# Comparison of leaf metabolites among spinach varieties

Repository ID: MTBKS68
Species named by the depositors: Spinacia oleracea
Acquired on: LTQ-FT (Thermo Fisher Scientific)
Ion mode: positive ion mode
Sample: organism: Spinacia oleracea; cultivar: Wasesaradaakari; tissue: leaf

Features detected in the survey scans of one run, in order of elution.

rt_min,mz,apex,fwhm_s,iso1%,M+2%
23.09,810.949,5.0e3,30,-,-
23.12,221.550,8.6e3,31,-,-
23.16,609.229,2.4e4,10,-,-
23.16,695.292,1.3e4,13,-,-
23.16,610.296,6.2e3,24,-,-
23.19,788.276,3.4e4,11,43,-
23.22,521.092,2.9e4,9,-,-
23.27,827.406,4.0e4,11,-,-
23.27,291.095,3.4e4,11,-,-
23.27,236.184,3.4e4,24,-,-
23.27,598.213,1.5e4,11,-,-
23.30,455.191,3.4e4,11,-,-
23.30,973.464,3.2e4,13,-,-
23.33,841.422,2.1e4,8,-,-
23.33,581.187,1.9e4,9,-,-
23.33,987.479,1.8e4,8,-,-
23.33,899.372,9.3e3,15,-,-
23.33,143.118,9.2e3,24,-,-
23.33,607.264,8.0e3,17,-,-
23.37,142.097,2.5e4,35,-,-
23.37,955.459,1.2e4,11,-,-
23.40,266.232,4.5e4,33,-,-
23.40,950.444,1.8e4,13,73,-
23.40,1380.096,8.3e3,13,-,-
23.44,626.244,2.2e4,19,-,-
23.44,448.217,1.9e4,11,-,-
23.52,188.019,7.2e3,13,-,-
23.56,198.185,1.3e4,13,-,-
23.56,470.357,8.1e3,45,-,-
23.59,142.098,1.8e4,11,-,-
23.63,377.041,4.3e4,48,-,-
23.63,375.155,2.8e4,7,-,-
23.63,610.211,1.3e4,12,-,-
23.66,770.265,3.3e4,11,37,-
23.71,693.276,3.7e4,9,-,-
23.71,224.185,1.7e4,27,-,-
23.75,339.071,2.8e4,6,-,-
23.75,979.447,2.6e4,35,97,-
23.75,142.097,2.5e4,16,-,-
23.75,378.558,1.8e4,18,-,-
23.78,527.061,4.6e3,20,-,-
23.81,356.097,2.0e4,16,-,-
23.81,678.138,2.0e4,28,-,-
23.81,206.081,1.1e4,18,-,-
23.85,527.076,3.9e4,24,56,-
23.85,339.071,2.8e4,14,-,-
23.85,249.206,1.6e4,55,-,-
23.85,324.207,1.0e4,21,-,-
23.88,815.276,1.6e4,23,-,-
23.88,189.018,8.1e3,16,-,-
23.88,947.321,5.4e3,18,-,-
23.93,1370.287,4.4e4,18,60,-
23.93,523.108,3.1e4,10,-,-
23.93,1053.145,2.1e4,26,-,-
23.93,865.122,1.2e4,14,-,-
23.93,865.098,1.2e4,16,57,-
23.97,142.097,2.6e4,26,-,-
23.97,1353.262,1.3e4,18,100,-
23.97,475.043,1.2e4,26,-,-
23.97,1148.477,1.1e4,24,-,-
23.97,1391.210,1.1e4,16,-,-
23.97,857.652,7.3e3,14,-,-
23.97,1034.615,5.7e3,14,-,-
24.01,356.097,2.7e4,14,-,-
24.05,655.150,4.4e4,12,-,-
24.05,823.172,2.2e4,14,-,-
24.05,142.097,2.2e4,9,-,-
24.05,699.104,1.9e4,26,43,-
24.05,1032.168,1.4e4,16,-,-
24.05,1054.148,1.4e4,22,-,-
24.05,1037.165,1.3e4,20,-,-
24.05,731.054,1.1e4,18,-,-
24.05,624.228,1.0e4,16,-,-
24.08,947.344,4.2e4,30,59,-
24.08,377.041,3.8e4,12,-,-
24.08,224.185,1.3e4,26,-,-
24.08,464.050,1.3e4,16,-,-
24.08,1148.979,1.1e4,28,86,-
24.08,719.104,1.0e4,17,-,-
24.08,947.295,6.6e3,22,-,-
24.12,459.071,1.7e4,32,-,-
24.12,250.552,1.5e4,14,-,-
24.12,443.093,9.4e3,22,-,-
24.12,143.118,6.9e3,32,-,-
24.12,979.402,4.0e3,16,-,-
24.17,609.261,1.3e4,12,-,-
24.24,469.353,1.6e4,10,-,-
24.28,597.239,3.5e4,8,-,-
24.28,612.207,1.4e4,8,-,-
24.31,540.612,3.7e4,22,-,-
24.31,509.129,2.8e4,6,-,-
24.34,236.184,2.6e4,11,-,-
24.34,609.265,1.4e4,18,-,-
24.34,810.397,1.2e4,15,-,-
24.34,811.917,1.1e4,13,-,-
24.38,142.098,1.9e4,12,-,-
24.38,378.042,7.9e3,55,-,-
24.41,1131.381,2.8e4,16,-,-
24.41,542.081,2.7e4,16,-,-
24.44,142.097,4.4e4,16,-,-
24.44,803.133,2.8e4,10,-,-
24.44,394.330,1.9e4,13,-,-
24.44,198.185,1.2e4,40,-,-
24.47,262.056,4.6e4,10,-,-
24.47,523.081,4.0e4,8,34,-
24.47,1495.687,1.9e4,28,-,-
24.50,261.548,7.4e3,11,-,-
24.60,567.134,2.0e4,10,-,-
24.63,363.084,7.9e3,11,-,-
24.72,677.281,1.1e4,9,-,-
24.75,236.184,2.6e4,12,-,-
24.75,609.263,1.3e4,18,-,-
24.78,649.233,2.7e4,11,-,-
24.78,666.260,2.3e4,10,-,-
24.78,669.166,2.2e4,8,-,-
24.78,541.281,1.9e4,19,-,-
24.82,376.034,3.1e4,27,-,-
24.82,818.287,1.3e4,11,-,-
24.82,188.019,7.6e3,14,-,-
24.82,280.248,6.5e3,27,-,-
24.85,1118.721,2.4e4,139,-,-
24.85,810.399,1.8e4,27,-,-
24.88,610.211,9.5e3,34,-,-
24.88,810.433,7.8e3,13,-,-
24.88,679.335,6.9e3,9,-,-
24.90,142.097,2.9e4,29,-,-
24.90,236.184,2.9e4,10,-,-
24.90,469.353,1.8e4,39,-,-
24.90,609.263,1.4e4,22,-,-
24.93,698.271,4.6e4,6,101,-
24.93,377.041,4.2e4,30,-,-
24.93,266.232,4.0e4,30,-,-
24.93,339.644,2.3e4,6,-,-
24.93,339.642,2.1e4,10,-,-
24.93,696.323,2.0e4,8,-,-
24.93,376.042,1.9e4,30,-,-
24.93,249.206,1.8e4,111,-,-
24.93,1357.587,1.7e4,6,-,-
24.93,339.652,1.7e4,6,-,-
24.93,339.656,1.7e4,6,-,-
24.93,609.299,7.0e3,20,-,-
24.95,470.357,9.7e3,25,-,-
24.95,380.043,5.2e3,11,-,-
24.98,509.129,1.5e4,8,-,-
24.98,810.880,1.5e4,27,-,-
24.98,810.934,8.7e3,17,-,-
25.01,378.031,2.2e4,19,-,-
25.05,1495.696,1.2e4,11,-,-
25.08,731.631,1.7e4,17,-,-
25.11,810.433,7.9e3,11,-,-
25.14,693.276,1.4e4,5,-,-
25.14,188.019,8.5e3,14,-,-
25.16,507.098,2.7e4,8,-,-
25.16,627.113,1.6e4,10,-,-
25.16,507.125,1.2e4,14,-,-
25.22,1043.230,2.6e4,11,-,-
25.22,224.185,1.5e4,17,-,-
25.22,770.265,1.5e4,8,-,-
25.24,268.557,2.3e4,8,-,-
25.29,377.041,4.3e4,132,18,74
25.32,266.232,4.6e4,19,-,-
25.32,236.184,3.5e4,39,-,-
25.32,1090.268,3.1e4,10,-,-
25.32,179.043,2.8e4,10,-,-
25.32,1111.188,2.7e4,10,65,-
25.32,179.042,2.5e4,10,-,-
25.32,349.578,2.1e4,13,-,-
25.32,536.623,2.0e4,13,-,-
25.32,376.042,1.7e4,7,-,-
25.32,235.182,1.7e4,16,-,-
25.32,304.641,7.7e3,23,-,-
25.35,1145.397,4.6e4,13,60,-
25.35,268.558,4.5e4,16,-,-
25.35,376.033,3.2e4,10,-,-
25.35,142.097,3.0e4,37,-,-
25.35,1495.705,1.8e4,61,-,-
25.35,143.118,1.2e4,30,-,-
25.35,810.900,1.1e4,15,-,-
25.35,198.185,1.1e4,39,-,-
25.43,809.395,1.4e4,18,-,-
25.43,394.337,1.4e4,33,-,-
25.43,811.382,6.7e3,82,-,-
25.46,224.185,1.4e4,22,-,-
25.46,612.208,1.4e4,66,-,-
25.46,693.276,1.3e4,12,-,-
25.51,523.108,3.3e4,22,-,-
25.51,188.019,6.8e3,19,-,-
25.54,361.092,1.1e4,37,-,-
25.57,595.129,2.1e4,7,-,-
25.57,469.353,1.8e4,28,-,-
25.60,659.271,1.1e4,17,-,-
25.60,524.110,7.8e3,12,-,-
25.63,912.371,2.3e4,24,-,-
25.66,547.454,9.1e3,15,-,-
25.66,380.024,4.2e3,20,-,-
25.70,770.264,2.2e4,11,-,-
25.70,547.621,1.4e4,17,-,-
25.70,143.118,8.7e3,50,-,-
25.78,548.850,1.4e4,38,-,-
25.78,239.212,5.7e3,19,-,-
